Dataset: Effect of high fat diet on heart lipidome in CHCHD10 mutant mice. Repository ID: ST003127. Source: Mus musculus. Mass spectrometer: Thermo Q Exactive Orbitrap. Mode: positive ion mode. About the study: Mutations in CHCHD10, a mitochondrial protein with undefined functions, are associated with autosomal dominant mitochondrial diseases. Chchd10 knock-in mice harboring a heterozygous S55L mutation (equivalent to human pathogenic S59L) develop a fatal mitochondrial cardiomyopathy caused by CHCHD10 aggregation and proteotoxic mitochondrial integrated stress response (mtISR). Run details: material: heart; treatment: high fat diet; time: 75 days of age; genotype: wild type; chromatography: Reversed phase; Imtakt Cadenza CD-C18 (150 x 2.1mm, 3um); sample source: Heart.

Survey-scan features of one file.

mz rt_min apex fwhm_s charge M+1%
686.5709 20.33 3.9e7 18 1 52
804.5888 20.41 2.1e8 9 1 53
780.5891 20.41 1.3e8 9 1 49
799.6676 20.41 7.8e7 9 1 53
850.6669 20.41 1.1e7 13 1 52
748.6206 20.43 5.0e7 9 1 48
826.5705 20.43 1.4e7 12 1 50
802.5716 20.43 9.4e6 12 1 46
824.6512 20.47 2.0e7 10 1 53
774.6352 20.49 1.1e7 8 1 70
548.5398 20.51 1.3e8 9 1 41
566.5503 20.51 1.1e8 9 1 41
1154.0751 20.51 9.8e6 8 1 76
610.5400 20.53 1.1e8 9 1 41
615.4952 20.53 2.7e7 10 1 38
588.5321 20.53 2.6e7 9 1 41
575.5027 20.53 1.5e7 10 1 44
313.2732 20.53 9.7e6 9 1 20
337.2731 20.55 1.8e7 10 1 26
636.5556 20.57 2.8e8 9 1 44
601.5184 20.57 2.7e7 9 1 44
657.4845 20.57 1.9e7 9 1 44
619.5290 20.57 1.7e7 8 1 41
339.2888 20.57 1.3e7 10 1 25
641.5104 20.59 6.9e7 9 1 45
782.6013 20.60 2.0e7 16 1 48
592.5658 20.62 2.9e7 8 1 44
574.5552 20.62 2.9e7 8 1 39
614.5479 20.62 1.0e7 8 1 39
660.5555 20.66 8.6e6 10 - -
816.6462 20.68 1.9e8 10 1 50
686.5710 20.68 1.6e7 10 1 49
838.6289 20.68 1.3e7 12 1 49
802.5715 20.68 9.9e6 10 1 49
800.6500 20.68 7.8e6 9 1 48
780.5895 20.70 9.1e7 9 1 53
835.6644 20.70 4.1e7 12 1 57
807.6079 20.70 1.2e7 16 - -
704.5581 20.70 8.5e6 9 1 46
813.6832 20.72 6.7e8 9 1 55
730.5737 20.72 2.2e7 10 1 41
790.6307 20.74 7.8e7 10 1 49
662.5711 20.78 1.8e7 16 1 48
605.5838 20.82 8.2e7 9 1 40
570.5465 20.82 2.4e7 9 1 39
610.5393 20.82 2.0e7 14 - -
346.3328 20.82 1.1e7 9 1 25
299.2576 20.82 9.1e6 9 1 16
787.6681 20.84 9.8e8 10 1 51
809.6495 20.84 6.8e7 12 1 52
825.6228 20.84 9.3e6 12 1 54
626.5129 20.84 7.0e6 12 1 41
756.5895 20.92 2.1e7 9 1 48
842.6616 20.92 1.1e7 25 1 54
686.5713 21.01 4.7e7 9 1 48
691.5265 21.01 1.8e7 9 1 51
758.2211 21.05 3.9e7 8 1 76
564.6439 21.05 1.3e7 11 1 43
663.5748 21.05 8.0e6 11 - -
688.5864 21.07 4.1e7 9 1 46
693.5417 21.07 1.6e7 11 1 48
580.5660 21.07 1.1e7 9 1 38
562.5557 21.07 1.1e7 9 1 43
806.6047 21.07 1.1e7 9 1 48
774.6001 21.07 9.3e6 9 1 46
565.5665 21.13 7.4e7 9 1 40
666.6866 21.13 2.0e7 9 1 45
652.6711 21.13 8.3e6 9 1 49
816.7017 21.13 7.2e6 11 1 25
789.6826 21.23 1.1e7 12 1 46
801.6835 21.29 1.8e8 10 1 51
823.6649 21.29 2.4e7 8 1 53
591.4955 21.33 7.2e6 8 1 39
645.5447 21.33 7.2e6 6 1 50
662.5711 21.35 9.4e7 8 1 46
667.5263 21.35 2.6e7 10 1 45
688.5866 21.35 2.1e7 10 1 48
808.6202 21.35 1.3e7 10 1 49
586.5402 21.35 1.2e7 8 1 36
612.5559 21.37 1.2e8 8 1 42
617.5110 21.37 3.9e7 10 1 41
577.5185 21.37 3.0e7 8 1 43
313.2733 21.37 1.8e7 8 1 22
633.4852 21.37 8.7e6 10 1 40
629.5500 21.37 7.0e6 15 1 48
339.2890 21.39 4.7e7 8 1 22
776.6520 21.39 1.3e7 11 1 49
638.5714 21.41 2.3e8 14 1 46
643.5263 21.41 6.2e7 14 1 44
603.5341 21.41 3.7e7 11 1 41
659.5005 21.41 1.4e7 15 1 48
698.2542 21.41 9.4e6 10 1 57
621.5448 21.41 8.3e6 11 1 46
664.5867 21.51 5.7e7 8 1 45
669.5419 21.51 1.6e7 9 1 46
576.5712 21.53 9.6e7 9 1 43
616.5635 21.53 2.8e7 9 1 42
594.5817 21.55 9.7e7 9 1 43
646.6125 21.55 1.6e7 9 1 48
628.6023 21.55 1.2e7 9 1 46
341.3046 21.55 7.3e6 9 1 24
620.5972 21.63 2.9e7 9 1 44
602.5865 21.63 2.3e7 9 1 43
642.5791 21.63 1.0e7 9 1 46
688.5868 21.67 8.8e6 9 1 50
832.2389 21.68 1.3e7 8 1 81
815.6994 21.70 3.0e8 9 1 53
837.6803 21.70 4.0e7 11 1 54
608.5977 21.92 2.0e7 8 1 43
590.5872 21.92 1.7e7 8 1 42
690.6030 21.92 1.4e7 8 1 50
630.5795 21.92 8.6e6 10 1 34
772.2735 21.96 1.2e7 8 1 71
634.6132 21.98 1.2e7 10 1 46
616.6026 21.98 9.0e6 10 1 44
592.6755 22.02 3.0e7 10 1 44
593.5981 22.02 1.7e7 8 1 40
671.5577 22.10 1.2e7 10 1 45
666.6024 22.12 4.2e7 11 1 46
640.5871 22.14 9.6e7 8 1 44
645.5421 22.14 2.9e7 8 1 42
605.5499 22.14 2.2e7 8 1 45
614.5715 22.14 1.4e7 7 1 41
341.3046 22.14 1.4e7 8 1 22
339.2890 22.14 1.3e7 8 1 24
579.5345 22.14 7.4e6 8 1 37
648.6282 22.18 5.8e7 11 1 48
630.6178 22.18 4.1e7 9 1 45
670.6100 22.18 1.6e7 8 1 48
692.6181 22.20 8.7e6 9 1 52
622.6129 22.24 1.1e8 9 1 45
604.6024 22.24 9.2e7 9 1 44
644.5945 22.24 2.1e7 9 1 47
846.2915 22.32 1.1e7 8 - -
847.2923 22.32 9.7e6 8 1 74
744.5917 22.38 4.6e7 8 1 54
727.5653 22.38 3.3e7 8 1 56
647.5016 22.46 5.3e7 9 1 48
814.6698 22.48 4.0e8 8 1 59
668.6541 22.48 8.9e6 8 1 47
636.6283 22.52 7.4e7 7 1 45
618.6176 22.52 6.0e7 7 1 43
647.4581 22.54 1.6e8 7 1 46
623.5027 22.54 1.9e7 7 1 49
573.4874 22.56 1.4e7 7 1 40
798.6398 22.56 9.0e6 8 1 52
599.5032 22.63 7.1e8 12 1 42
602.5123 22.63 1.1e7 10 1 11
694.6337 22.65 8.5e6 13 1 50
668.6181 22.67 1.3e7 9 1 48
642.6028 22.69 7.3e6 8 1 44
625.5184 22.71 4.7e7 10 1 45
649.5167 22.73 9.0e6 27 1 50
650.6438 22.75 7.6e7 7 1 47
632.6333 22.75 5.8e7 7 1 48
601.5176 22.83 2.0e8 16 1 40
627.5339 22.84 6.9e7 15 1 44
812.5903 23.04 9.0e6 11 1 65
645.4872 23.06 2.6e7 8 1 47
509.3625 23.06 1.3e7 9 1 38
591.4404 23.06 1.2e7 8 1 47
699.5342 23.06 7.5e6 9 1 49
777.6172 23.06 7.5e6 9 1 65
812.6539 23.08 2.3e9 9 1 60
795.6280 23.08 1.1e9 9 1 61
882.7320 23.08 4.1e7 11 1 72
855.6816 23.08 3.3e7 9 1 62
713.5494 23.08 2.8e7 9 1 57
839.6647 23.08 2.2e7 12 1 58
603.4401 23.08 2.1e7 8 1 46
535.3778 23.08 2.1e7 8 1 36
467.3151 23.08 1.9e7 9 1 33
577.4249 23.08 1.6e7 8 1 46
868.7159 23.08 1.6e7 12 1 60
671.5027 23.08 1.4e7 8 1 49
659.5026 23.08 1.3e7 8 1 50
455.3150 23.08 1.2e7 8 1 31
399.2526 23.08 1.1e7 8 1 32
896.7470 23.08 1.1e7 11 1 70
523.3780 23.08 1.1e7 8 1 39
817.6092 23.10 1.3e7 11 1 48
441.2995 23.10 1.1e7 8 1 37
853.6811 23.10 7.3e6 13 - -
763.6014 23.10 7.3e6 9 1 68
854.7029 23.12 1.4e7 12 - -
828.6842 23.14 7.9e6 9 1 57
1056.8340 23.20 9.7e6 11 1 71
603.5339 23.22 1.4e7 22 1 39
764.6757 23.29 1.0e7 12 1 53
968.7693 23.35 2.3e7 17 1 68
790.6914 23.35 1.3e7 14 1 54
890.7799 23.35 7.9e6 11 1 62
916.7952 23.35 7.2e6 10 1 56
840.7069 23.37 1.3e7 10 1 62
577.5189 23.37 1.0e7 21 1 42
816.7065 23.41 1.6e7 17 1 58
842.7222 23.43 2.0e7 16 1 59
892.7380 23.43 1.7e7 11 1 65
944.7691 23.45 5.9e7 10 - -
866.7226 23.45 1.4e7 13 1 61
